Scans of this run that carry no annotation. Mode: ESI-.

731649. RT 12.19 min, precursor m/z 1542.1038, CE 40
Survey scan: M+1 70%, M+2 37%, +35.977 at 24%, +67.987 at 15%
Peak m/z|Relative
152.9968|1512
271.6784|1409
281.2514|1429
288.2906|1365
459.2263|1429
720.4904|734
733.4820|1092
740.5464|6908
740.9560|325
741.5518|3217
742.5889|658
750.4913|898
752.5206|320
760.5266|696
767.4905|551
767.5204|393
773.5280|417
774.5280|331
775.5660|349
776.5140|438
797.5415|459
799.5504|9398
800.4964|739
800.5506|9999
802.4197|319
810.5214|526
819.5314|594
826.5406|562
828.5623|416
869.5585|424
881.6539|406
1051.9706|1267
1271.3195|382
1311.0966|562
1316.0833|628
1343.7029|363

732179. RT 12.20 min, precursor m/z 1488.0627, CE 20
Peak m/z|Relative
303.2349|937
351.9628|1018
353.7736|810
567.0273|356
649.0125|248
722.5060|637
728.9955|304
740.2678|373
740.4506|222
740.5441|9999
741.0812|278
741.1718|242
741.2933|363
741.5477|2536
742.5587|443
743.9899|217
745.0524|439
746.4784|560
746.5183|801
747.5055|1205
748.5123|261
753.5225|348
763.6822|278
773.5405|846
774.2383|414
774.5308|750
784.5111|565
798.5339|317
799.5412|576
942.2577|213
954.2436|287
1013.5314|242
1353.0178|657
1428.5809|818
1457.5938|280
1459.0709|1079

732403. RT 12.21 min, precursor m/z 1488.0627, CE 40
Peak m/z|Relative
281.2536|233
288.2831|825
302.2186|260
303.2286|614
514.0096|619
679.8904|294
722.4937|636
739.5334|438
740.5446|9999
740.6367|170
741.1193|222
741.3655|388
741.5459|544
743.5707|411
745.4926|682
745.8784|232
747.5282|714
748.5202|166
761.5312|190
772.5281|277
773.5272|1592
774.5350|2086
774.9087|348
800.5499|258
823.5657|263
826.8798|188
1054.0322|468
1112.4211|391
1136.0815|351
1198.0134|278
1227.0377|699
1309.1549|161
1315.1172|699
1360.9600|170
1431.3566|428
1470.1056|231

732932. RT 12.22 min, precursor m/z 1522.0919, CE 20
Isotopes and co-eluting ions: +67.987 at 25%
Peak m/z|Relative
113.3496|159
163.9094|450
288.2941|1417
358.9903|489
417.0805|727
589.0184|579
689.8956|407
721.4999|1185
724.9966|273
732.4865|674
739.5408|337
740.5444|9999
740.6745|159
741.0434|236
741.5035|629
741.5503|1525
742.6835|216
747.2177|209
759.5232|270
763.6545|309
773.5281|1413
774.3841|214
774.5330|1234
780.5164|934
792.6025|382
799.5513|355
800.5588|1609
860.5186|401
1207.0516|181
1207.1511|163
1317.0541|335
1383.0841|181
1474.5144|809
1479.6556|362
1505.1733|171
1522.0999|4150

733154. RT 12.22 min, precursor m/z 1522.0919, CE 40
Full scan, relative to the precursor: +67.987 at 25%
Peak m/z|Relative
172.8450|619
227.1956|195
242.2223|761
281.2487|1058
288.2940|1669
306.2452|260
320.4050|282
356.7079|273
465.0334|674
501.1888|281
510.0146|471
518.9887|235
551.0006|577
708.0298|348
718.5319|421
731.4955|666
732.4959|274
739.5312|765
740.5461|9999
741.5458|2436
741.7442|226
742.2973|214
743.4686|182
773.5245|1319
774.5292|342
775.5296|1075
799.5568|170
800.5438|1494
812.5262|187
838.9404|365
973.1757|311
1020.0604|215
1055.9114|228
1254.0603|627
1403.1979|224
1518.1616|245

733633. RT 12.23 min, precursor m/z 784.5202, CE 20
Peak m/z|Relative
113.0220|1299
152.9963|2629
187.9767|715
231.0047|956
253.2155|1005
259.2408|1009
281.2490|1955
283.2337|1043
303.2321|2304
379.0024|568
391.2235|1296
409.2265|892
415.0109|1335
415.2208|3142
435.2483|756
454.0265|615
467.0086|1394
472.4257|1139
491.9781|884
519.9955|1266
529.0274|2832
542.0017|2108
575.0297|1654
581.0042|1255
600.9956|752
615.0700|1258
619.0248|616
638.1221|716
646.0399|1451
697.4796|9999
698.4797|1988
708.1033|740
720.1230|948
724.5275|6767
725.1646|543
784.5120|4870

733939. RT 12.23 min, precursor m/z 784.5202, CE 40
Peak m/z|Relative
136.9809|2534
151.9957|3684
152.9954|6552
177.1242|7348
205.1995|8866
236.9931|2407
241.0078|7284
253.2126|7519
255.2299|6948
277.2159|8051
279.2288|9999
281.2465|9130
282.2473|5917
305.2470|9013
305.9592|2315
307.2623|1752
331.0757|5317
338.2855|4021
369.0850|3391
391.2245|6821
409.2303|7524
409.2661|1066
415.2275|2759
417.2320|4196
429.2203|1848
435.2091|6235
446.9574|3852
461.0023|6264
469.9971|1983
473.0406|5634
504.9816|2514
521.0022|2037
547.0303|2939
658.0139|2387
661.3755|1366
750.6996|6196

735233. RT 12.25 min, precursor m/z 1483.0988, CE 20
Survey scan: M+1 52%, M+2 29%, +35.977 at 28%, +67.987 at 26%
Peak m/z|Relative
125.1069|672
278.0211|567
452.0652|307
493.0159|308
565.0428|888
716.5181|1101
731.6663|485
739.9477|1723
740.5433|9999
741.5507|8129
742.3215|377
742.5570|1069
743.2220|472
743.7623|495
746.5149|1133
751.5338|1379
753.5414|470
766.5370|507
776.5419|2837
776.7009|548
776.9113|448
777.5511|2431
1031.0757|445
1057.8782|1363
1140.9396|416
1179.0433|676
1199.1956|381
1208.0725|369
1350.1255|768
1359.1686|443
1423.0635|604
1424.0486|871
1462.9609|579
1463.0542|848
1465.1558|1014
1483.0891|4853

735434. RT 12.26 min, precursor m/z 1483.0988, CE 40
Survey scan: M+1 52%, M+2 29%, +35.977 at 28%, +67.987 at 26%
Peak m/z|Relative
241.2125|650
281.2440|1362
288.2952|1805
289.2815|1165
396.8277|1321
564.0073|1719
569.5156|483
677.0236|946
684.4518|493
690.5004|889
691.4435|933
691.5270|585
692.5093|811
716.5097|1224
716.5935|399
717.5126|1019
720.4818|1020
723.5178|920
740.0508|438
740.5501|9999
741.5523|6738
741.6296|513
741.7643|475
742.5380|721
779.0358|1267
790.5226|1033
793.5032|557
799.5490|901
861.5479|448
1231.1389|401
1239.0588|518
1323.0083|472
1381.0549|479
1423.1422|829
1443.1504|947
1465.1289|512

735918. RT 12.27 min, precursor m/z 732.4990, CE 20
Peak m/z|Relative
152.9913|761
211.1335|547
225.1843|9999
225.8335|300
225.9230|444
226.1844|973
239.0094|1020
239.2364|1098
253.2119|3711
255.2309|1899
297.2414|1162
327.2328|494
353.9819|1424
389.2119|664
391.2227|3225
392.2232|774
410.2277|804
420.4558|1839
446.3050|1056
464.3153|768
505.0414|995
548.0460|761
588.0291|495
613.0149|1088
627.0632|1205
633.1044|699
645.4495|5097
645.5411|388
645.6008|484
646.4646|412
661.6368|462
664.0787|335
672.4973|8588
672.7611|330
673.5200|1616
673.5992|416

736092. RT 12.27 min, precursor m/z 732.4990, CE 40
Peak m/z|Relative
113.0600|857
152.9957|2727
154.9903|1346
225.1866|9999
253.2182|2408
255.2309|6205
256.0083|1656
256.2323|601
271.2289|765
341.0587|1105
356.9710|501
374.9813|1148
377.1582|243
381.9915|602
389.2059|221
391.0038|1050
391.2247|1218
397.9874|996
399.0047|574
409.2262|251
417.0225|217
419.9753|395
421.0009|470
440.0175|826
453.1303|183
456.0292|457
464.3074|773
465.4374|342
471.0259|434
482.9884|262
489.7507|387
495.0046|1272
509.0803|160
510.7604|249
696.9988|759
708.5382|654

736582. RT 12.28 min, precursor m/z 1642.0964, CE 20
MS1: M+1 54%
Peak m/z|Relative
137.6032|141
142.0803|125
526.0317|682
680.4794|136
714.4729|122
743.5560|171
747.4803|282
773.5240|190
774.5447|558
799.9384|190
852.5600|351
859.5314|5976
859.6194|263
860.3537|244
860.4038|287
860.5353|9999
860.9249|104
860.9763|144
861.5364|540
862.0751|140
862.2206|111
862.8434|116
887.5736|238
899.5596|179
936.5647|313
946.0402|134
976.0780|231
1502.0327|179
1586.0675|122
1642.1017|2773

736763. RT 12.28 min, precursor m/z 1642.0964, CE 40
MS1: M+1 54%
Peak m/z|Relative
205.3857|113
222.9997|370
243.6698|187
277.2188|129
374.0786|105
579.8065|234
601.1376|111
723.2738|167
774.5583|149
859.5347|6591
859.7722|146
860.1857|156
860.3116|137
860.3755|194
860.4457|348
860.5367|9999
860.8975|110
861.0470|104
861.0884|125
861.1490|149
861.5269|206
861.8429|108
862.3533|120
885.5504|431
886.5275|128
1323.4999|127
1416.0171|174
1490.4023|181
1582.4559|204
1622.1525|265

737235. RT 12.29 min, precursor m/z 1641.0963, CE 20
Peak m/z|Relative
112.9790|147
747.8070|131
771.3682|228
832.5051|430
832.6082|134
859.4315|217
859.5329|9999
859.7007|129
859.9347|150
860.5269|505
886.5435|311
911.5493|165
1623.1410|150
1641.0900|1640

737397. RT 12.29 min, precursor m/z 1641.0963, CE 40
Peak m/z|Relative
241.0088|536
277.2209|104
322.2247|156
489.4981|184
536.0447|452
739.0102|181
816.5667|316
828.7947|540
859.1111|323
859.5336|9999
859.7871|135
860.5353|1237
860.6114|195
860.7287|122
863.6044|265
869.1774|222
880.2982|116
887.3730|228
1114.5649|112
1233.1204|175
1475.1139|116
1498.5873|168
1518.4917|115
1549.0391|180
1593.5276|393

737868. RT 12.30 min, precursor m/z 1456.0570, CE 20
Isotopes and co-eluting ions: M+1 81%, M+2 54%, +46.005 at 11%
Peak m/z|Relative
143.0392|134
227.2060|149
598.6966|110
688.5482|142
690.5081|2534
690.6072|169
691.4570|345
715.0988|107
715.2768|456
723.5193|338
724.5190|184
740.5333|210
741.5448|318
747.5659|234
750.5281|9999
750.7286|107
750.8789|129
751.0358|129
751.5220|848
753.5230|130
756.5320|193
812.8773|292
1396.0304|413
1405.9917|244
1456.0547|2217

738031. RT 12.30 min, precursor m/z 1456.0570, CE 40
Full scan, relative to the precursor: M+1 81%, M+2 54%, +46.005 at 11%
Peak m/z|Relative
161.9803|152
227.1957|624
255.2343|678
255.9667|107
309.6803|322
341.0016|152
358.1013|112
432.9854|140
505.8457|120
666.5103|354
688.5471|283
689.5466|149
690.5063|9999
690.6058|112
690.8902|115
691.4484|258
691.5126|857
721.4802|140
722.5018|445
723.5092|608
740.5477|321
749.2227|164
750.5255|2445
751.5209|185
753.9429|171
804.1144|272
1102.1128|129
1147.1964|118

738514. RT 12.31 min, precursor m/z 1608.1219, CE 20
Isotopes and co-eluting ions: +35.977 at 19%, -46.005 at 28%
Peak m/z|Relative
106.4832|215
107.4000|168
238.1583|311
335.1834|266
519.8914|327
539.2932|147
740.5132|529
741.5449|767
766.5344|3054
766.6599|211
767.5438|1119
767.9149|134
783.6929|236
799.5430|1280
800.5472|424
818.5668|194
826.4421|397
826.5608|9999
826.6498|253
827.0500|146
827.1397|140
827.5537|1146
827.7874|295
859.5355|533
860.5275|130
885.5504|184
886.5834|367
886.7820|134
903.5853|359
945.2268|172
1473.4498|492
1523.1583|514
1548.0768|580
1548.1216|495
1550.1641|261
1608.1193|4257

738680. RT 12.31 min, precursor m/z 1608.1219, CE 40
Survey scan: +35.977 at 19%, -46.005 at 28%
Peak m/z|Relative
121.0263|489
138.7189|314
182.9381|302
224.8690|644
255.2301|1068
301.3374|1141
302.6840|428
303.2323|1780
316.1432|395
417.1103|312
432.5909|1465
503.4793|276
584.9855|316
625.5982|295
687.9406|1409
689.9787|341
766.5392|9999
767.5410|1737
790.2247|318
792.5452|515
793.5426|604
799.5176|417
799.5614|545
799.6049|291
800.5467|529
816.5577|1042
826.4785|296
826.5587|5410
827.5591|833
1045.0559|459
1080.4048|795
1176.7164|318
1184.1685|1272
1585.1318|526
1588.1674|1417
1589.0023|404

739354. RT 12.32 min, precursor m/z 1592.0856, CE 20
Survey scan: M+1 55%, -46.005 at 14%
Peak m/z|Relative
102.6544|217
571.6052|597
690.5132|370
747.5599|202
771.6002|178
784.5010|452
809.5076|794
810.5162|617
826.5581|1077
848.5255|711
859.5303|8969
859.6592|1206
860.2616|235
860.5325|9999
860.8350|474
861.2284|208
861.3531|271
861.5179|327
861.9983|225
863.8445|183
883.7620|248
885.4774|480
885.5468|5688
886.4410|302
886.5512|3664
887.0513|276
887.0812|288
887.2576|171
887.5588|290
887.6934|167
1138.2253|199
1278.0028|321
1435.5159|1752
1532.0842|287
1576.0400|196
1592.0858|4523

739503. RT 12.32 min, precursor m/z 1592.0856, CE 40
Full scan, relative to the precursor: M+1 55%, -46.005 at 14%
Peak m/z|Relative
376.2000|163
420.2627|457
437.2764|682
444.8829|384
582.3127|408
716.5196|143
766.5347|1368
767.4918|127
775.3057|353
775.5291|463
776.5240|312
784.4984|173
785.9893|812
808.5078|417
826.5800|162
858.5600|214
859.5319|9999
859.6499|299
859.6865|518
860.2721|277
860.5365|7592
860.6738|299
860.8022|191
861.0474|233
861.4449|137
861.5295|622
861.6781|224
881.9434|211
885.5534|2534
886.5576|4309
886.7324|285
887.5569|149
887.7762|187
888.5595|575
1123.9990|170
1430.0681|211

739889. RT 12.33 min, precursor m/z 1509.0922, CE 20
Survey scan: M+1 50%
Peak m/z|Relative
255.2300|104
408.3403|148
690.6072|103
716.5212|3232
716.9664|116
717.5269|940
718.4666|160
718.5309|239
750.5142|330
750.5674|291
750.5954|178
751.5359|306
759.4883|267
774.2100|154
776.5448|9999
776.7585|252
777.5473|8139
777.7784|110
777.8225|112
778.0059|113
778.0262|100
778.1018|235
778.5141|161
779.8875|139
780.0543|107
782.2458|125
803.5609|806
1370.5868|371
1448.0652|137
1449.0669|1533
1449.2524|136
1509.0959|4209

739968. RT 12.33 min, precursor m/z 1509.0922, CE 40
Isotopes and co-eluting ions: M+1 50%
Peak m/z|Relative
253.2178|1594
254.2118|269
255.2295|226
255.3551|210
281.2499|528
380.0037|107
480.3173|354
481.5026|107
690.5029|620
691.5494|113
716.5212|9999
717.4352|199
717.5250|7094
717.7408|121
717.8865|112
718.1685|139
718.5289|603
742.5307|688
743.5421|224
776.5009|265
776.5438|2131
777.5527|2470
778.3151|115
802.5704|241
803.4240|151
803.5528|188
820.5350|238
1090.0055|392
1269.1018|160

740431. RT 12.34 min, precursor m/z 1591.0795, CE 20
Peak m/z|Relative
104.5377|252
192.0299|137
204.8700|131
310.7984|149
433.0789|152
490.8821|125
581.2996|747
724.2709|227
747.7426|175
832.8711|293
833.2104|315
834.5662|835
857.5515|459
857.5808|242
859.5341|9999
859.7518|229
859.8232|132
859.9965|216
860.2718|283
860.3126|144
860.5345|2035
860.6593|267
861.6490|200
862.3022|235
864.2840|250
885.5512|6718
886.0161|202
886.1749|498
886.5914|888
887.2065|130
887.6208|263
888.5446|558
1049.9612|245
1344.0948|145
1531.1174|260
1591.0764|2328

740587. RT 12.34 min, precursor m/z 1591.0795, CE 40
Peak m/z|Relative
120.8658|176
165.0184|277
253.2153|141
277.2171|673
305.2480|555
315.0381|224
419.2494|219
428.5340|330
581.3128|460
589.5161|148
645.4459|489
722.6143|232
774.5337|639
832.9745|450
859.5335|9999
859.8436|285
859.8907|216
859.9352|194
860.0737|157
860.1086|216
860.4672|242
860.5451|1042
860.8842|150
861.3326|270
861.7408|176
885.5514|3903
885.6440|163
886.5485|842
886.9962|156
887.4758|304
889.4137|145
919.6100|243
1194.6105|253
1411.0540|317
1453.0186|251
1463.7322|175

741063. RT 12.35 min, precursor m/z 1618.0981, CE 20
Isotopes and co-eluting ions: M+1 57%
Peak m/z|Relative
114.4367|494
132.2173|597
150.5375|193
246.2337|291
253.6415|163
305.2427|310
690.9460|354
700.5007|383
739.5206|244
783.5771|205
809.5185|896
826.5225|584
829.0213|829
836.5313|667
837.8547|155
847.5233|538
851.1288|261
852.5637|381
859.5276|272
860.5587|401
885.4438|712
885.5496|9999
886.2210|266
886.2748|230
886.4010|828
886.4886|381
886.5524|9765
886.9689|169
887.5573|1545
887.6208|238
888.5015|146
888.7948|240
1292.4451|663
1504.0660|654
1558.1176|331
1618.0931|5356

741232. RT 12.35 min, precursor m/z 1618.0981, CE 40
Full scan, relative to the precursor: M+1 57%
Peak m/z|Relative
120.3199|156
166.6074|108
234.6852|130
362.5901|157
412.4727|341
417.2438|308
419.2635|673
525.9021|122
610.9738|998
674.3874|599
776.8535|130
792.5618|209
810.5291|390
835.5424|107
859.5288|1678
860.5337|1532
884.8576|117
885.3228|152
885.5453|9999
886.0352|108
886.0886|291
886.5505|8149
886.6801|494
887.1555|178
887.5509|1091
887.6934|139
887.7352|145
911.5430|779
912.5739|558
914.5793|454
918.6827|160
945.2096|117
1066.2917|126
1477.9990|217
1478.1367|314
1481.8112|304

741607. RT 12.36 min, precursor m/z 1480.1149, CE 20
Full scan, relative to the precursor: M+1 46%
Peak m/z|Relative
687.5422|3003
688.5452|2817
689.5112|165
717.5110|143
718.5196|437
741.5276|489
747.4890|175
747.5653|9999
747.8835|319
748.0844|180
748.1268|230
748.3229|540
748.4666|255
748.5712|9242
748.7396|147
748.8437|166
748.9549|236
749.2816|404
749.3859|277
749.5599|248
749.5867|321
749.9492|251
750.3572|192
771.2913|179
772.0735|200
776.5339|1723
777.5493|1605
778.7207|189
779.4160|464
896.7906|188
1135.9780|399
1419.0682|266
1419.2756|141
1420.1056|1251
1420.7319|526
1480.1227|4545

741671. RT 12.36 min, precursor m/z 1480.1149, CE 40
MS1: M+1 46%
Peak m/z|Relative
253.2173|493
254.2131|540
462.3028|207
616.4877|202
684.3900|125
687.5475|9999
687.6475|212
687.6896|316
688.1648|159
688.1869|134
688.3707|125
688.4605|294
688.5468|8402
688.6375|183
688.9274|313
689.0458|153
689.1345|109
689.1924|140
689.4701|308
689.5431|1008
690.1467|111
690.2418|111
696.7631|139
716.4359|126
716.5227|1455
717.4359|403
717.5272|530
739.5212|354
747.5764|1632
747.8509|158
748.5146|236
748.5652|1576
777.5437|393
790.8699|123
800.5346|285
1378.0227|179

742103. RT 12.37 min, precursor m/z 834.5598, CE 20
Peak m/z|Relative
233.0211|112
239.2451|687
239.2729|119
281.2430|317
283.2542|2531
284.2722|953
297.0431|553
297.0686|106
327.2303|3903
419.2546|1034
437.2561|546
446.3048|1471
456.0203|602
464.3015|1301
495.0422|665
503.7210|229
577.2900|435
579.2881|576
579.3481|969
583.0510|599
631.0113|754
650.9858|280
747.4960|2707
747.8450|148
747.9306|189
748.0732|142
748.5068|622
751.0992|724
774.5399|9999
774.8099|147
775.0652|504
775.4388|418
775.5333|1896
776.2137|265
776.4753|120
777.6966|207

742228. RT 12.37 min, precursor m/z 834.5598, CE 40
Peak m/z|Relative
114.0391|148
152.9916|1420
229.1976|1073
239.2295|976
241.0095|1959
242.0078|937
255.2295|4450
255.2942|186
255.8726|140
256.2304|1081
259.2403|1388
267.2222|581
281.2567|2578
281.3024|696
283.2432|3010
283.2643|9999
284.2686|1637
297.0433|1146
327.2249|3340
327.2375|2871
328.2386|1784
355.9073|178
391.2297|535
391.3605|275
417.2387|1297
419.2586|435
446.2951|1961
460.9419|227
464.3119|3464
477.3806|149
634.1323|136
774.5394|1435

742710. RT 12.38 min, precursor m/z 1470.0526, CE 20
Peak m/z|Relative
188.1596|164
255.2259|504
303.2282|1462
452.2724|179
552.7720|312
583.7983|132
599.2893|529
718.0455|225
738.5098|9999
738.6328|210
739.1544|101
739.3029|236
739.5110|539
739.8222|107
740.2491|194
764.5246|563
765.5304|455
766.5301|404
767.5082|508
782.9214|121
791.5286|269
1157.0120|182
1239.0909|118
1273.4028|133
1325.0177|110
1470.0601|8481

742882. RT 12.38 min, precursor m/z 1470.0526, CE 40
Peak m/z|Relative
104.0118|197
255.2332|423
259.2414|291
271.0860|461
303.2297|2101
304.2316|390
329.2297|157
330.2509|148
377.2093|152
434.2589|220
452.2811|535
688.5439|136
689.5040|109
716.3428|121
720.4911|185
737.5364|151
738.4384|225
738.5048|9999
738.6016|132
739.0535|186
739.3906|106
739.5135|869
740.2686|146
763.5201|107
764.5235|2013
765.5260|614
765.5585|278
766.5365|162
767.5184|171
1234.4877|108

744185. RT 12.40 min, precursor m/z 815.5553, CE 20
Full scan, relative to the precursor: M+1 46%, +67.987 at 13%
Peak m/z|Relative
112.9839|9999
113.0255|106
168.0356|914
198.8930|104
282.2573|792
293.2679|132
300.7360|293
384.7242|113
420.1962|135
436.4234|251
449.8355|104
473.0303|113
477.8289|104
479.2968|895
486.5714|139
532.3406|118
544.0189|1069
567.4579|170
592.0131|980
609.0513|1000
609.1515|106
611.6079|132
617.3593|113
644.5760|132
678.2464|114
687.5504|5068
688.3160|494
688.5422|1363
690.9917|578
747.5551|1273
748.5886|860
755.5419|3891
771.9479|141
781.9977|534
798.7111|170
798.9174|132

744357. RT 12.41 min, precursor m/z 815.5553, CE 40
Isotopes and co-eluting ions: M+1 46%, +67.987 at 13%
Peak m/z|Relative
112.9840|9999
168.0287|237
186.0928|172
213.2241|229
267.2308|2546
268.2366|1089
268.3218|286
279.2343|3989
279.3000|191
281.2495|3293
297.7221|187
319.2668|1101
323.7240|385
409.2936|488
419.8827|210
441.0132|1720
453.1673|229
477.4185|172
484.7101|1273
489.7986|166
497.0435|610
501.0340|1345
509.0367|1531
530.7849|175
531.6824|210
561.0598|3381
657.0819|306
667.6671|305
675.4063|191
687.5468|3388
688.0059|576
688.5573|831
722.5068|172
733.6235|1909
782.9993|478
813.4933|919

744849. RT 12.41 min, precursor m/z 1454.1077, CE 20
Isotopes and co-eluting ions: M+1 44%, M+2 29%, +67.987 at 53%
Peak m/z|Relative
102.9081|1068
517.3345|269
617.4733|341
663.5497|733
687.5443|4611
687.7891|994
688.5372|4331
690.5432|1523
691.5212|351
696.4859|776
715.5068|404
722.4974|257
738.5149|568
747.5688|9345
748.0362|351
748.5120|867
748.5739|9999
749.5787|1148
749.6288|414
749.9566|269
750.5045|467
750.5624|747
751.5670|545
752.5594|1410
764.5237|2173
776.5036|734
816.6264|1294
885.5503|553
1039.2826|789
1088.5558|1312
1267.3928|557
1271.1212|456
1354.0060|671
1394.0726|406
1450.0015|501
1454.0969|3186

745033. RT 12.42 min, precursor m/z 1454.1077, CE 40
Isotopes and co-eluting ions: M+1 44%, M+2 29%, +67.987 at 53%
Peak m/z|Relative
119.8969|212
303.2287|684
477.4902|274
687.5438|9999
687.8402|226
688.5466|8153
688.6442|225
689.5529|2003
690.4954|1512
690.5466|1350
691.0002|249
691.5115|768
691.5635|595
692.6923|239
696.4948|347
715.5157|585
720.5020|681
722.5244|402
740.5447|391
747.5424|612
748.2108|262
748.5192|982
748.5697|726
750.5692|394
751.5514|253
752.5310|221
764.5137|990
764.7779|234
834.8889|358
857.8975|243
908.4999|245
917.0613|227
1076.0653|357
1143.0242|404
1287.1401|401
1310.0023|455

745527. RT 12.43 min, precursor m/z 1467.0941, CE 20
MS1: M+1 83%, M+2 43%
Peak m/z|Relative
267.9347|138
272.1959|103
293.0447|137
303.2295|762
375.4642|100
683.0203|275
688.3250|236
716.5311|755
734.5574|745
735.5295|432
735.8945|161
740.8922|132
748.4704|377
763.5399|118
764.5274|3728
764.6514|192
764.8262|186
765.5291|817
765.8744|101
766.6060|193
766.7502|260
772.0060|115
776.5472|811
777.5412|581
783.3410|469
883.9062|95
934.5468|103
972.7670|164
1177.1100|137
1255.2921|127
1303.0767|352
1393.8885|93
1407.0557|842
1449.1470|143
1449.9578|186
1467.0868|9999

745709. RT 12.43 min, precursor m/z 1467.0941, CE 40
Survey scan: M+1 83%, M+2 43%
Peak m/z|Relative
196.0400|378
253.2047|286
259.2384|544
281.2551|213
303.2357|1654
329.2497|343
330.2563|269
339.2887|245
422.0809|357
455.6873|174
456.2452|236
500.2780|207
605.5600|283
616.4677|286
674.5068|559
675.5167|121
687.5428|309
688.5442|192
708.4926|286
716.5197|139
717.5305|269
734.5084|509
735.5105|553
764.5230|9999
764.8260|146
765.2010|161
765.3356|199
765.5204|1374
767.1403|174
767.6272|235
793.5284|260
962.9786|453
965.2993|134
1052.1703|229
1267.0037|477
1467.0896|271

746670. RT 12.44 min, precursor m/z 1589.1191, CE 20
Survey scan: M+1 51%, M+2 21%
Peak m/z|Relative
393.3327|273
419.2610|460
451.9822|113
465.5477|121
539.6161|217
586.0267|111
687.5389|327
780.5325|404
885.5497|6288
885.7626|157
885.7967|226
885.8960|496
886.5535|9999
886.6682|119
886.7279|475
887.0077|148
887.1030|181
887.1474|213
887.2474|168
887.5521|900
888.3046|136
889.5663|101
889.9648|320
902.0667|106
1169.0604|233
1579.8903|342
1589.1155|8603

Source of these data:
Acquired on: Agilent 6560 Ion Mobility
Sample: method: negative mode, DDA, reversed phase lipidomics; run type: pooled QC; chromatography: Reversed phase; Thermo Hypersil GOLD aQ (100 x 2.1mm,1.9um); material: Kidney
Dataset: Hypertonic stress promotes intracellular lipid accumulation via glutamine anaplerosis
Repository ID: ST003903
